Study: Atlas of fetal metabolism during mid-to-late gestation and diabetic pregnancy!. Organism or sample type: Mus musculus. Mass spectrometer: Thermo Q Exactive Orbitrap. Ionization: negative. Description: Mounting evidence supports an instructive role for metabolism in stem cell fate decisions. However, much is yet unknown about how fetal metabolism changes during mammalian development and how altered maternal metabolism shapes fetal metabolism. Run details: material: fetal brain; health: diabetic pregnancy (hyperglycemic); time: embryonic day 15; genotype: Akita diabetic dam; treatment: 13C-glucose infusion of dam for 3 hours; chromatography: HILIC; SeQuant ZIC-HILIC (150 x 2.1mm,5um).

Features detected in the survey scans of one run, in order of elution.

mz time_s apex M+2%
280.858 836 1.6e4 -
138.930 836 1.4e4 -
240.894 836 1.4e4 -
174.916 843 1.2e4 -
182.930 847 4.1e4 -
182.997 847 2.3e4 -
388.889 847 1.4e4 -
266.009 847 1.2e4 -
182.896 854 3.3e4 -
182.944 854 2.9e4 -
178.913 854 2.6e4 -
407.899 854 2.3e4 -
208.933 854 2.1e4 -
551.925 854 1.8e4 -
380.817 854 1.6e4 -
438.814 854 1.5e4 -
484.876 854 1.2e4 -
408.898 854 1.2e4 -
360.824 854 1.1e4 -
158.923 857 1.7e5 -
340.837 857 1.6e5 -
362.820 857 5.9e4 -
384.801 857 2.0e4 -
320.860 857 1.4e4 -
416.830 857 1.2e4 -
182.978 861 2.4e4 -
184.936 871 1.8e4 -
184.930 875 2.2e4 -
206.045 882 9.6e4 -
430.870 882 1.3e4 -
123.944 886 1.5e4 -
209.891 889 2.5e4 -
420.803 889 2.0e4 -
198.907 889 1.6e4 -
398.821 893 9.0e4 -
297.151 893 1.5e4 -
182.934 900 7.9e4 -
182.987 900 7.0e4 -
215.045 904 1.6e4 -
250.035 907 7.6e4 -
